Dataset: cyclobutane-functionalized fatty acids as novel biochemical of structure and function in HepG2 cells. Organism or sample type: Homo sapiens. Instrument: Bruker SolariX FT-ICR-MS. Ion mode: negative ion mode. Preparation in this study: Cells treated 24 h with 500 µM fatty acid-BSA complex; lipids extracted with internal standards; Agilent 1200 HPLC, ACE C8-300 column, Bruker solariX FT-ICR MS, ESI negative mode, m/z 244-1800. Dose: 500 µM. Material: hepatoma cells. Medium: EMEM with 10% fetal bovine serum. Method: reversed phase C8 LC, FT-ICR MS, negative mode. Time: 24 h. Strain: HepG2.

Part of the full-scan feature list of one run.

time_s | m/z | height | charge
1818 | 833.544 | 1.2e5 | -
1818 | 858.601 | 8.8e4 | -
1819 | 766.521 | 1.3e5 | -
1822 | 830.591 | 1.1e5 | -
1824 | 740.506 | 8.3e4 | -
1826 | 815.543 | 1.1e5 | -
1830 | 980.770 | 8.2e4 | -
1830 | 807.574 | 5.6e4 | -
1831 | 778.531 | 1.3e5 | -
1831 | 776.544 | 7.6e4 | -
1835 | 780.572 | 1.1e5 | -
1836 | 830.591 | 1.2e5 | -
1839 | 742.522 | 1.3e5 | -
1839 | 804.557 | 1.2e5 | -
1839 | 830.549 | 1.1e5 | -
1839 | 740.507 | 9.9e4 | -
1843 | 798.583 | 1.2e5 | -
1844 | 857.652 | 1.4e5 | -
1844 | 847.559 | 1.2e5 | -
1844 | 827.084 | 1.1e5 | -
1845 | 829.558 | 1.5e5 | -
1846 | 718.523 | 1.2e5 | -
1846 | 854.568 | 7.4e4 | -
1849 | 830.591 | 1.2e5 | -
1853 | 981.099 | 1.1e5 | -
1856 | 671.067 | 1.1e5 | -
1857 | 1024.787 | 1.1e5 | -
1860 | 847.559 | 1.5e5 | -
1862 | 830.549 | 1.3e5 | -
1864 | 258.858 | 7.4e4 | -
1870 | 847.558 | 1.2e5 | -
1870 | 776.507 | 9.0e4 | -
1871 | 830.591 | 1.3e5 | -
1872 | 827.085 | 1.2e5 | -
1873 | 772.569 | 1.4e5 | -
1873 | 1008.799 | 9.2e4 | -
1875 | 882.597 | 1.1e5 | -
1875 | 1024.784 | 9.7e4 | -
1875 | 858.655 | 8.3e4 | -
1876 | 740.505 | 1.0e5 | -
1879 | 815.543 | 1.3e5 | -
1882 | 830.549 | 1.5e5 | -
1884 | 671.068 | 1.2e5 | -
1885 | 847.560 | 1.1e5 | -
1889 | 771.555 | 1.2e5 | -
1889 | 742.521 | 1.1e5 | -
1889 | 852.553 | 9.5e4 | -
1890 | 795.553 | 1.4e5 | -
1893 | 276.875 | 1.1e5 | -
1893 | 858.588 | 1.0e5 | -
1896 | 766.521 | 1.2e5 | -
1896 | 650.055 | 6.1e4 | -
1898 | 847.559 | 1.1e5 | -
1901 | 815.543 | 1.2e5 | -
1903 | 827.083 | 1.1e5 | -
1904 | 804.545 | 9.2e4 | -
1904 | 718.522 | 7.2e4 | -
1906 | 768.536 | 1.3e5 | -
1906 | 858.655 | 1.0e5 | -
1909 | 771.555 | 1.1e5 | -
1910 | 815.543 | 1.0e5 | -
1911 | 740.507 | 8.3e4 | -
1912 | 742.522 | 1.1e5 | -
1916 | 748.551 | 1.3e5 | -
1916 | 882.596 | 1.1e5 | -
1917 | 858.655 | 9.9e4 | -
1920 | 671.067 | 1.3e5 | -
1924 | 827.083 | 1.4e5 | -
1924 | 258.858 | 6.3e4 | -
1925 | 854.570 | 9.3e4 | -
1933 | 847.558 | 1.4e5 | -
1933 | 277.210 | 6.6e4 | -
1934 | 742.522 | 9.7e4 | -
1935 | 766.520 | 1.0e5 | -
1940 | 815.541 | 1.0e5 | -
1943 | 830.591 | 1.2e5 | -
1943 | 831.552 | 7.2e4 | -
1946 | 768.537 | 1.3e5 | -
1947 | 742.522 | 9.6e4 | -
1947 | 878.569 | 9.5e4 | -
1948 | 459.196 | 7.2e4 | -
1949 | 827.082 | 9.5e4 | -
1949 | 650.318 | 7.4e4 | -
1951 | 806.572 | 1.2e5 | -
1951 | 748.552 | 1.1e5 | -
1956 | 793.516 | 9.9e4 | -
1959 | 770.552 | 1.1e5 | -
1960 | 794.551 | 1.4e5 | -
1960 | 830.590 | 1.1e5 | -
1960 | 882.599 | 1.1e5 | -
1960 | 740.507 | 7.9e4 | -
1963 | 848.563 | 8.1e4 | -
1964 | 858.593 | 1.1e5 | -
1965 | 459.196 | 9.6e4 | -
1967 | 766.521 | 1.0e5 | -
1968 | 258.858 | 6.3e4 | -
1977 | 830.549 | 1.5e5 | -
1979 | 830.591 | 1.2e5 | -
1980 | 768.537 | 1.2e5 | -
1985 | 827.081 | 1.2e5 | -
1985 | 882.597 | 1.0e5 | -
1986 | 858.654 | 9.9e4 | -
1993 | 766.520 | 1.2e5 | -
1994 | 848.561 | 1.1e5 | -
1999 | 794.551 | 1.2e5 | -
2000 | 742.522 | 1.3e5 | -
2003 | 793.514 | 1.0e5 | -
2003 | 858.601 | 8.6e4 | -
2005 | 854.569 | 1.1e5 | -
2007 | 804.545 | 9.9e4 | -
2008 | 882.597 | 1.0e5 | -
2010 | 718.523 | 7.0e4 | -
2011 | 827.083 | 1.1e5 | -
2014 | 748.551 | 1.2e5 | -
2018 | 806.572 | 1.4e5 | -
2019 | 882.597 | 1.3e5 | -
2019 | 878.565 | 1.1e5 | -
2022 | 794.550 | 1.2e5 | -
2024 | 671.067 | 1.3e5 | -
2025 | 827.083 | 1.0e5 | -
2027 | 830.549 | 1.5e5 | -
2031 | 766.520 | 1.2e5 | -
2034 | 830.591 | 1.2e5 | -
2036 | 858.656 | 1.5e5 | -
2037 | 898.553 | 1.0e5 | -
2037 | 882.598 | 1.2e5 | -
2038 | 793.515 | 8.9e4 | -
2041 | 827.083 | 1.3e5 | -
2045 | 748.551 | 9.3e4 | -
2046 | 716.506 | 7.5e4 | -
2047 | 277.209 | 5.8e4 | -
2048 | 793.515 | 9.9e4 | -
2048 | 804.544 | 8.0e4 | -
2053 | 858.586 | 9.6e4 | -
2054 | 742.522 | 1.2e5 | -
2054 | 766.520 | 1.0e5 | -
2058 | 830.591 | 1.2e5 | -
2060 | 830.549 | 1.4e5 | -
2064 | 831.552 | 8.9e4 | -
2066 | 878.566 | 1.0e5 | -
2067 | 858.655 | 1.2e5 | -
2068 | 766.521 | 1.3e5 | -
2072 | 806.571 | 1.1e5 | -
2074 | 814.540 | 1.2e5 | -
2083 | 766.521 | 9.7e4 | -
2084 | 459.196 | 6.9e4 | -
2085 | 793.514 | 1.2e5 | -
2086 | 794.552 | 8.9e4 | -
2087 | 671.068 | 1.3e5 | -
2089 | 827.083 | 1.3e5 | -
2089 | 806.571 | 1.1e5 | -
2089 | 650.017 | 6.3e4 | -
2090 | 258.858 | 6.3e4 | -
2091 | 859.601 | 8.1e4 | -
2091 | 718.524 | 7.7e4 | -
2093 | 830.548 | 1.4e5 | -
2095 | 858.655 | 9.4e4 | -
2097 | 848.563 | 9.2e4 | -
2098 | 793.515 | 9.5e4 | -
2099 | 882.600 | 1.0e5 | -
2102 | 833.577 | 8.5e4 | -
2103 | 768.537 | 1.3e5 | -
2104 | 748.551 | 8.8e4 | -
2105 | 827.082 | 1.3e5 | -
2106 | 770.552 | 6.8e4 | -
2108 | 459.196 | 8.2e4 | -
2108 | 766.520 | 8.2e4 | -
2109 | 776.508 | 8.1e4 | -
2112 | 794.551 | 1.2e5 | -
2114 | 742.523 | 9.8e4 | -
2114 | 814.539 | 8.8e4 | -
2117 | 740.506 | 8.3e4 | -
2119 | 830.591 | 1.4e5 | -
2121 | 806.572 | 1.2e5 | -
2121 | 882.598 | 1.1e5 | -
2123 | 794.550 | 8.5e4 | -
2127 | 858.588 | 1.2e5 | -
2128 | 742.521 | 9.9e4 | -
2129 | 258.858 | 6.4e4 | -
2130 | 830.549 | 1.3e5 | -
2130 | 671.068 | 1.2e5 | -
2132 | 650.510 | 7.3e4 | -
2133 | 804.544 | 8.7e4 | -
2135 | 858.655 | 8.9e4 | -
2136 | 827.083 | 1.1e5 | -
2137 | 854.568 | 1.2e5 | -
2137 | 882.599 | 1.2e5 | -
2139 | 748.551 | 9.3e4 | -
2140 | 981.100 | 9.5e4 | -
2141 | 793.515 | 9.3e4 | -
2145 | 742.522 | 1.0e5 | -
2146 | 671.067 | 1.1e5 | -
2149 | 806.571 | 1.3e5 | -
2149 | 459.196 | 8.9e4 | -
2150 | 768.536 | 1.2e5 | -
2150 | 794.550 | 9.1e4 | -
2152 | 878.567 | 1.3e5 | -
2158 | 830.549 | 1.5e5 | -
2158 | 854.569 | 1.2e5 | -
2160 | 858.590 | 9.2e4 | -
